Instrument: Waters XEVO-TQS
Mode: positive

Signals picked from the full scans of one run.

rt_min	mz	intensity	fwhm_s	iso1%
4.84	140.009	2.8e7	19	-
4.84	759.979	2.8e7	54	-
4.87	736.873	3.0e7	13	-
4.89	737.577	3.3e7	18	-
4.89	737.001	3.0e7	11	-
4.91	737.641	3.7e7	20	-
4.91	716.390	3.4e7	16	-
4.91	738.217	3.3e7	13	-
4.91	738.281	3.1e7	7	-
4.91	737.449	3.0e7	16	-
4.93	737.705	3.9e7	19	-
4.93	737.961	3.7e7	30	-
4.93	737.513	3.5e7	18	-
4.93	738.153	3.3e7	18	-
4.97	320.416	3.5e7	14	-
4.99	359.594	3.8e7	44	-
4.99	319.520	3.7e7	27	-
5.01	736.745	3.0e7	10	-
5.12	831.858	2.9e7	17	-
5.21	170.099	3.3e7	33	-
5.21	611.673	2.6e7	9	-
5.25	487.621	2.7e7	13	-
5.33	757.419	2.7e7	7	-
5.35	170.163	3.3e7	34	-
5.37	155.438	3.8e7	111	-
5.37	612.121	2.6e7	15	-
5.40	831.730	3.1e7	37	-
5.40	694.500	2.5e7	11	-
5.46	733.608	3.6e7	35	-
5.46	733.736	3.5e7	16	-
5.46	759.403	3.5e7	42	-
5.46	733.800	3.4e7	23	-
5.46	733.928	2.8e7	13	-
5.46	169.715	2.7e7	19	-
5.50	170.035	3.3e7	33	-
5.50	831.794	2.8e7	35	-
5.52	831.922	3.0e7	105	-
5.52	760.107	2.9e7	38	-
5.54	759.787	3.3e7	107	-
5.54	759.915	3.1e7	116	-
5.54	611.993	3.1e7	27	-
5.56	169.779	2.9e7	35	-
5.58	169.843	3.3e7	37	-
5.58	169.907	3.2e7	33	-
5.58	612.121	2.7e7	10	-
5.59	712.422	3.0e7	22	-
5.59	611.673	2.7e7	13	-
5.63	170.227	3.2e7	31	-
5.65	305.628	3.5e7	159	-
5.65	733.544	3.3e7	39	-
5.65	760.043	3.0e7	63	-
5.65	759.339	2.9e7	29	-
5.65	752.938	2.7e7	11	-
5.67	759.275	2.9e7	44	-
5.67	832.050	2.7e7	10	-
5.69	611.545	2.9e7	6	-
5.69	831.858	2.9e7	17	-
5.71	759.595	3.1e7	42	-
5.71	831.986	3.0e7	44	-
5.73	611.737	2.8e7	42	-
5.75	715.558	3.8e7	18	-
5.75	715.686	3.5e7	18	-
5.75	716.006	3.4e7	9	-
5.75	715.814	3.4e7	15	-
5.75	487.557	3.1e7	46	-
5.77	320.352	3.2e7	27	-
5.79	319.648	3.8e7	23	-
5.79	485.764	3.3e7	112	-
5.80	737.065	4.1e7	6	-
5.80	752.938	3.7e7	10	-
5.80	753.002	3.6e7	11	-
5.82	752.874	3.9e7	11	-
5.86	712.550	3.5e7	42	-
5.88	760.107	3.4e7	115	-
5.88	694.692	3.2e7	54	-
5.88	760.171	3.1e7	113	-
5.90	694.756	3.3e7	49	-
5.90	694.948	2.7e7	18	-
5.94	831.986	3.6e7	112	-
5.96	712.678	2.8e7	8	-
5.99	831.602	3.4e7	105	-
6.01	759.467	3.6e7	195	-
6.01	831.922	3.4e7	115	-
6.03	831.858	3.7e7	111	-
6.05	832.050	3.5e7	111	-
6.05	831.730	3.4e7	106	-
6.05	831.794	3.4e7	114	-
6.05	831.666	3.3e7	107	-
6.05	831.538	3.1e7	99	-
6.09	683.362	2.7e7	48	-
6.11	831.474	2.4e7	11	-
6.13	759.787	3.6e7	119	-
6.13	147.308	2.5e7	74	-
6.15	832.114	3.2e7	110	-
6.17	759.275	3.6e7	112	-
6.17	760.363	2.3e7	23	-
6.22	686.499	2.5e7	18	-
6.26	832.178	3.0e7	107	-
6.26	145.387	2.6e7	25	-
6.28	146.475	3.4e7	101	-
6.30	239.946	2.6e7	71	-
6.30	240.394	2.5e7	73	-
6.34	535.885	2.2e7	41	-
6.34	760.491	2.0e7	13	-
6.43	359.594	3.8e7	103	-
6.43	709.221	2.2e7	21	-
6.43	612.313	1.9e7	5	-
6.47	239.818	2.2e7	9	-
6.47	536.077	2.1e7	13	-
6.53	834.290	2.2e7	17	-
6.57	694.884	2.2e7	10	-
6.57	694.948	2.0e7	9	-
6.59	760.427	2.0e7	23	-
6.68	760.363	2.1e7	16	-
6.70	155.182	3.1e7	15	-
6.70	155.246	3.0e7	22	-
6.70	155.054	2.8e7	19	-
6.72	154.862	3.2e7	9	-
6.72	155.118	2.8e7	11	-
6.72	154.926	2.8e7	11	-
6.72	154.798	2.6e7	10	-
6.72	154.734	2.5e7	6	-
6.72	155.310	2.4e7	9	-
6.74	240.266	2.8e7	87	-
6.74	240.010	2.6e7	79	-
6.74	686.499	2.1e7	26	-
6.85	612.313	2.2e7	18	-
6.87	239.818	2.2e7	39	-
6.89	536.013	2.0e7	14	-
6.91	535.821	2.0e7	25	-
6.91	536.141	1.8e7	6	-
6.95	535.757	2.0e7	19	-
7.00	239.882	2.3e7	70	-
7.08	694.820	2.2e7	18	-
7.10	240.458	2.0e7	47	-
7.12	331.555	2.7e7	17	-
7.19	760.363	2.1e7	19	-
7.21	292.697	2.0e7	9	-
7.23	334.692	2.4e7	10	-
7.23	292.953	2.3e7	11	-
7.23	292.761	2.0e7	11	-
7.23	292.889	2.0e7	11	-
7.46	760.043	3.5e7	119	-
7.46	759.531	3.4e7	191	-
7.48	240.138	2.7e7	98	-
7.50	686.307	3.4e7	107	-
7.50	612.185	3.0e7	105	-
7.52	759.147	3.7e7	239	-
7.54	759.979	3.6e7	170	-
7.56	759.851	4.0e7	170	-
7.56	611.737	3.6e7	112	-
7.56	760.235	2.9e7	102	-
7.57	611.929	3.6e7	160	-
7.57	759.595	3.5e7	115	-
7.57	611.609	3.2e7	111	-
7.59	759.659	3.7e7	174	-
7.61	611.225	3.8e7	164	-
7.61	611.353	3.3e7	117	-
7.61	694.692	3.2e7	21	-
7.61	612.121	3.1e7	110	-
7.65	832.242	3.2e7	107	-
7.67	611.289	3.4e7	160	-
7.67	759.403	3.4e7	114	-
7.67	612.057	3.1e7	114	-
7.69	759.723	3.4e7	176	-
7.71	611.481	3.2e7	112	-
7.71	712.614	3.1e7	17	-
7.73	712.550	3.5e7	72	-
7.75	759.211	3.6e7	170	-
7.77	327.330	4.0e7	122	-
7.78	694.628	3.4e7	27	-
7.80	737.897	4.1e7	24	-
7.82	737.577	4.0e7	25	-
7.84	737.833	4.1e7	27	-
7.84	752.746	4.0e7	24	-
7.84	320.096	3.9e7	13	-
7.86	319.904	3.9e7	13	-
7.86	319.968	3.9e7	9	-
7.86	320.032	3.8e7	11	-
7.86	736.617	3.7e7	23	-
7.86	736.553	3.7e7	17	-
7.88	752.810	4.1e7	30	-
7.88	737.513	4.1e7	23	-
7.88	320.160	3.7e7	17	-
7.92	738.153	4.1e7	27	-
7.92	737.641	4.0e7	22	-
7.92	752.938	3.8e7	14	-
7.92	737.385	3.7e7	14	-
7.92	737.449	3.6e7	21	-
7.94	737.193	3.8e7	18	-
7.94	319.840	3.7e7	11	-
7.97	752.874	4.0e7	24	-
8.09	362.602	3.6e7	69	-
8.11	733.544	3.9e7	29	-
8.11	733.608	3.8e7	13	-
8.11	733.736	3.5e7	6	-
8.15	762.859	3.4e7	11	-
8.15	319.904	3.3e7	8	-
8.15	762.923	3.3e7	6	-
8.24	835.186	3.8e7	29	-
8.24	715.558	3.6e7	21	-
8.24	694.436	3.2e7	13	-
8.28	487.109	3.3e7	16	-
8.28	486.981	3.3e7	13	-
8.30	611.609	3.1e7	9	-
8.32	715.622	3.8e7	64	-
8.32	715.686	3.4e7	15	-
8.32	762.859	3.3e7	13	-
8.34	762.923	3.3e7	13	-
8.34	611.801	3.3e7	11	-
8.34	611.993	3.3e7	11	-
8.36	715.878	3.3e7	15	-
8.43	612.121	3.0e7	7	-
8.45	487.301	3.6e7	40	-
8.45	487.429	3.2e7	9	-
8.45	759.659	3.1e7	8	-
8.47	750.314	3.6e7	9	-
8.47	487.109	3.4e7	18	-
8.49	686.243	3.6e7	39	-
8.53	611.353	3.2e7	6	-
8.53	714.342	3.1e7	8	-
8.57	715.558	3.9e7	57	-
8.57	611.737	3.3e7	22	-
8.58	611.865	3.5e7	75	-
8.62	715.686	3.4e7	67	-
8.64	611.417	3.4e7	38	-
8.68	487.429	3.8e7	5	-
8.70	487.173	3.2e7	15	-
8.72	487.237	3.5e7	51	-
8.72	759.723	3.5e7	34	-
8.72	487.557	3.1e7	9	-
8.74	759.659	3.6e7	16	-
8.76	487.365	3.6e7	72	-
8.76	715.942	3.3e7	27	-
8.76	759.979	3.3e7	35	-
8.83	762.923	3.7e7	22	-
8.85	759.531	3.4e7	38	-
8.87	733.544	3.6e7	16	-
8.87	686.243	3.4e7	23	-
8.91	611.545	3.6e7	27	-
8.93	759.787	3.4e7	47	-
8.93	835.250	3.2e7	21	-
8.93	327.266	3.2e7	26	-
8.97	457.727	3.8e7	53	-
8.97	759.851	3.5e7	72	-
8.97	762.795	3.3e7	19	-
8.98	487.173	3.4e7	23	-
8.98	759.659	3.3e7	7	-
9.00	487.429	3.5e7	21	-
9.00	714.342	3.4e7	5	-
9.10	715.814	3.5e7	21	-
9.12	326.498	3.4e7	13	-
9.12	763.115	3.2e7	15	-
9.17	486.981	3.6e7	65	-
9.21	715.878	3.4e7	38	-
9.21	759.787	3.3e7	15	-
9.25	611.481	3.8e7	93	-
9.25	612.121	3.3e7	21	-
9.27	486.917	3.7e7	35	-
9.27	760.043	3.5e7	34	-
9.29	457.727	3.9e7	26	-
9.29	762.987	3.9e7	14	-
9.29	759.659	3.1e7	10	-
9.31	694.436	3.6e7	31	-
9.33	759.403	3.4e7	8	-
9.33	760.107	3.0e7	9	-
9.35	611.609	3.4e7	49	-
9.35	611.545	3.3e7	6	-
9.38	487.301	3.6e7	34	-
9.40	326.498	3.7e7	16	-
9.40	759.211	3.6e7	72	-
9.44	835.250	3.2e7	7	-
9.46	715.622	3.4e7	15	-
9.46	832.242	3.1e7	9	-
9.48	126.116	3.5e7	14	-
9.54	611.353	3.4e7	18	-
9.57	487.173	3.5e7	22	-
9.57	327.266	3.1e7	16	-
9.61	762.603	3.3e7	7	-
9.67	611.417	3.4e7	10	-
9.67	612.121	3.3e7	16	-
9.78	125.732	3.3e7	23	-
9.78	759.595	3.3e7	14	-
9.80	835.250	3.4e7	9	-
9.82	327.266	3.3e7	10	-
9.84	487.429	3.3e7	16	-
9.86	487.493	3.6e7	13	-
9.86	759.467	3.1e7	11	-
9.88	759.211	3.1e7	9	-
